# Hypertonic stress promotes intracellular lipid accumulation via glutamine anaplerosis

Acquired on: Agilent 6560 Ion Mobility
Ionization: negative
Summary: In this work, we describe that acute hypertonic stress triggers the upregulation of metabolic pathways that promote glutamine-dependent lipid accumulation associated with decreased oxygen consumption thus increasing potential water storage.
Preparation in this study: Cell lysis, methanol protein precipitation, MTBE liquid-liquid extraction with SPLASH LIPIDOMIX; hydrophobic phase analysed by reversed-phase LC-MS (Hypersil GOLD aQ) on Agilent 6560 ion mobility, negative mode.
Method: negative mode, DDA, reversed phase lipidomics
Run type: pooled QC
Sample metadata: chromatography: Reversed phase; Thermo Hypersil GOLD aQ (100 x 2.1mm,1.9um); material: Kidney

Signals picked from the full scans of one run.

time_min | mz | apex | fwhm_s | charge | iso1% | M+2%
11.59 | 1613.0632 | 9.3e3 | 10 | 1 | 94 | 54
11.59 | 664.4194 | 7.0e3 | 9 | 1 | 39 | -
11.59 | 694.4319 | 6.8e3 | 9 | 1 | 44 | -
11.59 | 853.5667 | 3.6e3 | 18 | - | - | -
11.63 | 465.0162 | 3.4e3 | 36 | - | - | -
11.63 | 690.4360 | 3.4e3 | 11 | - | - | -
11.64 | 339.3266 | 7.9e3 | 7 | - | - | -
11.64 | 951.5209 | 7.1e3 | 9 | 1 | 47 | -
11.64 | 679.5728 | 4.1e3 | 6 | 1 | 48 | -
11.66 | 769.5028 | 1.0e4 | 9 | - | - | -
11.66 | 848.5506 | 7.5e3 | 18 | - | - | -
11.68 | 621.5792 | 4.6e3 | 25 | - | - | -
11.68 | 766.5160 | 3.4e3 | 5 | - | - | -
11.71 | 726.5307 | 7.7e3 | 8 | 1 | 50 | -
11.72 | 619.5662 | 5.8e3 | 16 | 1 | 41 | -
11.72 | 1449.0192 | 4.9e3 | 8 | 1 | 85 | 51
11.72 | 836.5320 | 4.8e3 | 10 | - | - | -
11.73 | 551.5340 | 3.8e3 | 32 | - | - | -
11.77 | 783.5115 | 6.3e3 | 15 | - | - | -
11.77 | 1501.0472 | 5.4e3 | 12 | 1 | 120 | -
11.78 | 809.5295 | 5.8e3 | 19 | - | - | -
11.78 | 853.6758 | 4.0e3 | 7 | - | - | -
11.79 | 563.4682 | 8.6e3 | 7 | 1 | 34 | -
11.79 | 893.5537 | 7.7e3 | 9 | 1 | 66 | -
11.79 | 792.5302 | 5.5e3 | 16 | 1 | 53 | -
11.80 | 481.0140 | 3.5e3 | 35 | - | - | -
11.81 | 813.5443 | 7.6e3 | 9 | 1 | 36 | -
11.83 | 868.5400 | 5.5e3 | 31 | - | - | -
11.83 | 710.4774 | 4.8e3 | 6 | - | - | -
11.84 | 770.5137 | 8.6e3 | 10 | - | - | -
11.84 | 817.5252 | 4.9e3 | 11 | - | - | -
11.86 | 951.2337 | 3.4e3 | 5 | 1 | 81 | 90
11.90 | 838.5625 | 8.6e3 | 15 | 1 | 57 | 24
11.90 | 724.4978 | 3.4e3 | 9 | - | - | -
11.91 | 839.5072 | 5.8e3 | 8 | 1 | 49 | -
11.95 | 1546.0829 | 4.0e3 | 20 | - | - | -
11.95 | 680.4857 | 3.5e3 | 8 | - | - | -
11.96 | 1577.0799 | 6.2e3 | 7 | 1 | 82 | -
11.96 | 563.5406 | 5.3e3 | 13 | 1 | 42 | -
11.96 | 644.4656 | 4.5e3 | 7 | - | - | -
11.97 | 1634.1190 | 9.5e3 | 6 | 1 | 87 | 47
11.97 | 637.5750 | 4.0e3 | 45 | - | - | -
11.97 | 1553.0792 | 3.8e3 | 16 | 1 | 104 | -
11.97 | 1656.1188 | 3.6e3 | 7 | 1 | 149 | -
11.97 | 740.5254 | 3.5e3 | 24 | - | - | -
11.98 | 896.5585 | 8.6e3 | 13 | 1 | 87 | -
11.98 | 918.5481 | 7.8e3 | 8 | 1 | 53 | -
11.98 | 1603.0945 | 7.3e3 | 21 | 1 | 80 | 67
11.99 | 1522.0584 | 4.0e3 | 12 | - | - | -
12.01 | 1579.0921 | 8.0e3 | 10 | 1 | 93 | 54
12.02 | 1660.1322 | 4.6e3 | 7 | 1 | 86 | 37
12.04 | 841.5219 | 6.8e3 | 20 | - | - | -
12.04 | 1606.1073 | 6.0e3 | 11 | 1 | 67 | -
12.04 | 1568.0821 | 3.8e3 | 9 | 1 | 87 | -
12.04 | 1523.0628 | 3.7e3 | 10 | - | - | -
12.04 | 944.5630 | 3.4e3 | 10 | 1 | 53 | -
12.05 | 696.4971 | 9.9e3 | 7 | 1 | 51 | -
12.05 | 700.4934 | 6.5e3 | 19 | - | - | -
12.05 | 1594.0956 | 3.6e3 | 10 | 1 | 108 | 61
12.06 | 593.4089 | 3.3e3 | 59 | - | - | -
12.07 | 895.5693 | 9.0e3 | 10 | - | - | -
12.07 | 508.4746 | 5.9e3 | 8 | - | - | -
12.07 | 1548.0800 | 5.7e3 | 19 | 1 | 105 | 77
12.07 | 849.5583 | 4.0e3 | 35 | - | - | -
12.07 | 1537.0564 | 3.8e3 | 9 | 1 | 101 | -
12.08 | 1529.0800 | 4.6e3 | 21 | - | - | -
12.10 | 768.5373 | 4.2e3 | 6 | - | - | -
12.10 | 1634.0797 | 4.1e3 | 12 | - | - | -
12.11 | 1504.0691 | 8.5e3 | 9 | - | - | -
12.12 | 1572.1159 | 6.7e3 | 8 | 1 | 74 | 48
12.13 | 534.4890 | 8.1e3 | 8 | 1 | 39 | -
12.13 | 1276.0428 | 7.0e3 | 5 | 1 | 79 | 40
12.13 | 1627.1017 | 4.1e3 | 12 | 1 | 91 | 67
12.13 | 1570.1019 | 4.1e3 | 14 | 1 | 92 | -
12.13 | 1491.0769 | 4.0e3 | 13 | - | - | -
12.14 | 1530.0798 | 1.0e4 | 9 | 1 | 83 | -
12.14 | 1611.1055 | 8.7e3 | 7 | 1 | 87 | 54
12.14 | 1505.0732 | 6.2e3 | 8 | - | - | -
12.14 | 1651.1030 | 3.4e3 | 13 | 1 | 83 | -
12.16 | 1542.1038 | 6.4e3 | 14 | - | - | -
12.16 | 1539.0819 | 3.5e3 | 16 | - | - | -
12.17 | 1514.0760 | 4.0e3 | 11 | - | - | -
12.17 | 1503.0661 | 3.8e3 | 24 | - | - | -
12.17 | 1523.1043 | 7.3e3 | 13 | - | - | -
12.17 | 1488.0638 | 6.8e3 | 7 | 1 | 123 | 101
12.18 | 1541.0985 | 8.4e3 | 9 | - | - | -
12.18 | 848.5780 | 4.8e3 | 7 | - | - | -
12.18 | 1495.0668 | 4.4e3 | 10 | - | - | -
12.18 | 672.4961 | 3.4e3 | 13 | - | - | -
12.19 | 670.4813 | 5.4e3 | 17 | 1 | 44 | -
12.20 | 902.5914 | 5.7e3 | 13 | 1 | 54 | -
12.20 | 1501.0672 | 3.4e3 | 9 | 1 | 114 | -
12.22 | 784.5219 | 9.6e3 | 11 | - | - | -
12.23 | 822.5633 | 9.4e3 | 12 | - | - | -
12.23 | 1524.1053 | 3.8e3 | 10 | 1 | 48 | -
12.24 | 927.5218 | 8.6e3 | 6 | 1 | 49 | -
12.24 | 1635.0840 | 4.2e3 | 11 | - | - | -
12.25 | 593.5505 | 4.3e3 | 6 | 1 | 49 | -
12.25 | 677.6081 | 3.9e3 | 16 | 1 | 44 | -
12.25 | 821.5402 | 3.6e3 | 12 | - | - | -
12.26 | 1446.0734 | 4.7e3 | 6 | 1 | 91 | 43
12.26 | 1555.0937 | 4.5e3 | 13 | 1 | 97 | 61
12.27 | 1641.0947 | 1.0e4 | 5 | 1 | 105 | -
12.27 | 906.6152 | 5.4e3 | 7 | - | - | -
12.27 | 1581.1076 | 3.9e3 | 5 | 1 | 120 | 102
12.28 | 1565.0655 | 1.0e4 | 5 | 1 | 92 | -
12.28 | 1480.0684 | 3.9e3 | 13 | - | - | -
12.29 | 894.5472 | 9.8e3 | 6 | 1 | 51 | -
12.29 | 1667.1091 | 7.4e3 | 6 | 1 | 107 | 63
12.30 | 691.5115 | 5.3e3 | 6 | - | - | -
12.30 | 1543.1074 | 4.9e3 | 15 | - | - | -
12.30 | 635.5455 | 3.8e3 | 7 | 1 | 50 | -
12.30 | 920.5634 | 3.6e3 | 8 | 1 | 54 | -
12.31 | 818.5200 | 9.6e3 | 7 | - | - | -
12.31 | 1634.1328 | 8.3e3 | 6 | 1 | 97 | 62
12.31 | 1506.0885 | 5.8e3 | 8 | 1 | 53 | -
12.31 | 768.5252 | 4.6e3 | 12 | 1 | 41 | -
12.32 | 673.4837 | 5.6e3 | 9 | 1 | 49 | -
12.33 | 705.5150 | 5.5e3 | 8 | - | - | -
12.33 | 1520.0810 | 3.4e3 | 12 | 1 | 100 | -
12.34 | 1492.0924 | 3.8e3 | 8 | 1 | 95 | 56
12.35 | 1611.1370 | 6.1e3 | 11 | 1 | 62 | -
12.36 | 662.4758 | 3.7e3 | 7 | - | - | -
12.37 | 708.4974 | 9.4e3 | 8 | - | - | -
12.37 | 664.5393 | 8.3e3 | 6 | 1 | 33 | -
12.37 | 849.5642 | 5.9e3 | 12 | - | - | -
12.37 | 1547.0935 | 4.1e3 | 9 | - | - | -
12.38 | 737.5358 | 3.9e3 | 11 | - | - | -
12.38 | 699.4980 | 3.5e3 | 7 | - | - | -
12.39 | 731.5303 | 3.8e3 | 9 | - | - | -
12.39 | 857.5562 | 3.3e3 | 16 | - | - | -
12.40 | 709.5012 | 4.7e3 | 6 | - | - | -
12.46 | 1391.0576 | 7.0e3 | 6 | 1 | 83 | 45
12.46 | 722.6172 | 6.7e3 | 8 | 1 | 45 | -
12.46 | 832.5595 | 3.7e3 | 8 | - | - | -
12.46 | 1520.2745 | 3.5e3 | 6 | 1 | 94 | -
12.47 | 1538.1075 | 9.0e3 | 15 | - | - | -
12.47 | 953.5369 | 5.1e3 | 8 | 1 | 59 | 25
12.47 | 1575.0561 | 3.8e3 | 6 | 1 | 98 | -
12.48 | 1522.0777 | 9.0e3 | 20 | 1 | 99 | -
12.48 | 1651.0798 | 5.2e3 | 7 | 1 | 113 | 71
12.48 | 850.6205 | 4.0e3 | 6 | - | - | -
12.49 | 1502.1469 | 4.8e3 | 8 | 1 | 93 | -
12.49 | 1540.1076 | 3.8e3 | 9 | - | - | -
12.50 | 1601.0663 | 4.9e3 | 7 | 1 | 104 | -
12.51 | 1484.1503 | 9.9e3 | 6 | - | - | -
12.51 | 1567.0853 | 8.1e3 | 12 | - | - | -
12.51 | 698.5573 | 7.8e3 | 8 | 1 | 48 | 20
12.51 | 1564.1189 | 7.3e3 | 14 | - | - | -
12.51 | 1417.0744 | 5.3e3 | 7 | 1 | 81 | -
12.51 | 848.5426 | 4.2e3 | 7 | - | - | -
12.52 | 675.5360 | 5.4e3 | 8 | 1 | 57 | -
12.52 | 1512.0601 | 5.0e3 | 5 | 1 | 95 | -
12.52 | 912.6278 | 4.9e3 | 5 | 1 | 47 | -
12.52 | 1583.0565 | 4.3e3 | 5 | - | - | -
12.53 | 1476.1023 | 6.8e3 | 9 | 1 | 70 | -
12.53 | 814.5027 | 6.5e3 | 8 | - | - | -
12.54 | 1462.0273 | 6.2e3 | 7 | 1 | 108 | -
12.54 | 1520.0530 | 5.6e3 | 6 | - | - | -
12.54 | 1475.0843 | 4.2e3 | 15 | - | - | -
12.55 | 1609.0687 | 7.5e3 | 8 | 1 | 118 | -
12.56 | 824.5795 | 8.7e3 | 11 | - | - | -
12.56 | 721.5022 | 6.2e3 | 7 | - | - | -
12.57 | 1521.0536 | 7.5e3 | 8 | - | - | -
12.58 | 1271.0140 | 7.5e3 | 5 | 1 | 85 | 38
12.58 | 1636.0887 | 4.7e3 | 17 | - | - | -
12.58 | 585.4839 | 3.5e3 | 6 | - | - | -
12.59 | 797.5346 | 7.8e3 | 6 | - | - | -
12.59 | 798.5572 | 7.7e3 | 13 | - | - | -
12.59 | 1420.0390 | 5.9e3 | 17 | 1 | 85 | 42
12.59 | 815.5072 | 4.8e3 | 13 | - | - | -
12.59 | 718.5256 | 4.6e3 | 11 | 1 | 35 | -
12.59 | 929.5374 | 3.4e3 | 16 | - | - | -
12.60 | 522.4898 | 5.9e3 | 7 | 1 | 51 | -
12.62 | 1539.1028 | 7.5e3 | 9 | - | - | -
12.62 | 1611.0869 | 7.3e3 | 12 | - | - | -
12.62 | 1565.1180 | 6.3e3 | 18 | - | - | -
12.63 | 794.5355 | 8.3e3 | 10 | 1 | 49 | -
12.63 | 1653.1283 | 4.0e3 | 8 | 1 | 102 | 68
12.64 | 661.5570 | 6.0e3 | 16 | 1 | 50 | -
12.64 | 895.5702 | 3.5e3 | 10 | - | - | -
12.65 | 806.5736 | 6.2e3 | 24 | - | - | -
12.65 | 1556.1058 | 4.7e3 | 12 | - | - | -
12.66 | 1646.1341 | 6.0e3 | 14 | - | - | -
12.66 | 904.5758 | 4.1e3 | 5 | 1 | 55 | -
12.67 | 1524.0845 | 6.8e3 | 11 | - | - | -
12.67 | 1464.0416 | 6.6e3 | 14 | - | - | -
12.68 | 1566.1218 | 7.2e3 | 10 | 1 | 77 | -
12.68 | 1454.0631 | 5.7e3 | 19 | - | - | -
12.68 | 726.5111 | 4.9e3 | 8 | 1 | 57 | -
12.68 | 1500.0868 | 4.3e3 | 10 | 1 | 56 | -
12.69 | 782.5106 | 4.9e3 | 5 | - | - | -
12.69 | 649.5578 | 4.2e3 | 8 | 1 | 54 | -
12.70 | 313.0785 | 8.6e3 | 7 | 1 | 31 | -
12.70 | 1557.1102 | 6.1e3 | 10 | - | - | -
12.71 | 783.5133 | 3.8e3 | 2 | - | - | -
12.71 | 1647.1391 | 3.5e3 | 17 | - | - | -
12.72 | 239.0598 | 9.0e3 | 7 | - | - | -
12.72 | 782.4985 | 8.2e3 | 6 | - | - | -
12.72 | 744.5329 | 6.7e3 | 6 | - | - | -
